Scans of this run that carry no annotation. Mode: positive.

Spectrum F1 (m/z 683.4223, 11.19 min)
327.0771:34 353.0940:52 354.1055:17 384.3592:10 431.1407:58 453.2178:78 454.2225:17 479.2325:100 480.2354:26 551.3231:21 557.2816:77 558.2836:33 579.3567:91 580.3693:22 581.3759:10 605.3734:76 606.3766:27 683.4216:86

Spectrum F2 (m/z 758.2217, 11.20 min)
221.0829:15 225.0421:25 239.0950:28 281.0504:27 299.0619:100 300.0618:28 301.0618:15 341.0191:20 342.0170:12 344.9792:14 355.0701:43 356.0678:18 359.0289:74 360.0309:18 361.0238:11 415.0359:33 416.0352:19 429.0858:25

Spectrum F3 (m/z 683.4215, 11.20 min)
327.0783:42 353.0931:58 354.1042:19 431.1375:27 453.2217:86 454.2148:11 479.2325:100 480.2377:28 495.2668:20 496.2805:12 557.2809:80 558.2831:27 579.3599:89 580.3616:54 605.3755:83 606.3739:22 607.4046:14 683.4233:63

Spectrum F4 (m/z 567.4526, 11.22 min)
175.0151:61 176.0211:8 203.1740:4 231.0787:100 232.0724:6 282.2815:10 298.2711:4 310.3156:5 311.3148:6 325.9608:7 336.3180:4 338.2023:6 343.2145:6 387.2798:5 564.3749:7 565.3899:6 565.5459:8 565.6272:6

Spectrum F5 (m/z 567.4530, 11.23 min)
175.0155:55 176.0168:7 231.0804:100 237.0775:4 249.0876:7 251.0984:5 282.2780:5 285.0376:6 287.1353:10 310.3097:16 315.0844:8 321.1139:3 334.3042:5 400.1929:4 564.5601:4 565.4184:8 565.5192:7 567.4574:7

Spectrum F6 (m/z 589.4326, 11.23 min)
210.2006:12 231.1808:19 233.0948:11 283.2663:42 309.1204:8 310.3245:12 332.2908:9 379.2915:15 397.1801:10 447.4131:9 448.1268:7 449.2787:100 450.2806:35 451.2847:20 455.0039:14 570.4793:9 586.5571:9 587.4556:9

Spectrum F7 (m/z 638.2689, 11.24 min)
204.0679:17 209.2046:14 222.2226:20 259.2371:19 316.2332:13 318.3746:15 324.2773:13 345.0905:13 357.2505:14 453.2187:14 471.2830:100 472.2907:26 473.2769:19 505.3099:10 506.3070:10 620.4576:13 634.5938:12 635.5416:12

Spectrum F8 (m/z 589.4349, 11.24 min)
189.1642:11 197.1831:8 223.1536:10 281.2481:14 283.1615:9 283.2608:18 309.0893:9 309.1245:27 310.3058:20 311.3041:10 327.1371:13 449.2774:64 450.2836:18 457.3101:13 556.5041:12 587.5135:10 587.5637:11 589.4338:100

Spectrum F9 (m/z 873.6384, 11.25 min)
170.9745:10 181.0435:11 213.0159:15 216.1649:6 255.0543:5 266.9119:19 307.2758:14 308.2676:8 309.2767:8 340.9325:7 341.9261:6 351.0014:7 353.0321:7 371.2517:6 592.2722:6 633.5688:6 871.6067:5 873.6402:100

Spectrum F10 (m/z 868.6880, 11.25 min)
201.1167:6 218.1099:7 307.2632:100 308.2715:32 334.2072:7 355.0876:8 437.1265:8 495.2294:7 551.3921:7 554.0093:10 575.4415:7 593.2853:6 689.2697:6 770.6035:11 780.5424:9 793.0764:6 845.4092:7 865.6226:7

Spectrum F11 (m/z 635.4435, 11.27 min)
228.1164:4 243.1373:22 249.2220:4 259.2516:7 321.3239:4 330.2315:6 342.1892:5 403.2013:5 444.4207:4 471.2912:4 509.2713:5 539.4930:4 559.4388:5 578.3811:8 620.4151:7 633.4985:5 633.6263:4 635.4462:100

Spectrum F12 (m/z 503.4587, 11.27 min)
208.1270:6 208.2109:7 221.1704:10 223.1451:100 241.1513:8 348.3210:8 374.2450:5 452.4402:4 459.1975:6 501.3221:7 501.3968:11

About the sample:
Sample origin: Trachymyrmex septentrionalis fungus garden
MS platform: maXis
This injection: material: fungus garden; method: C18 reversed phase, ESI, maXis Q-TOF; extract: dichloromethane/methanol
Data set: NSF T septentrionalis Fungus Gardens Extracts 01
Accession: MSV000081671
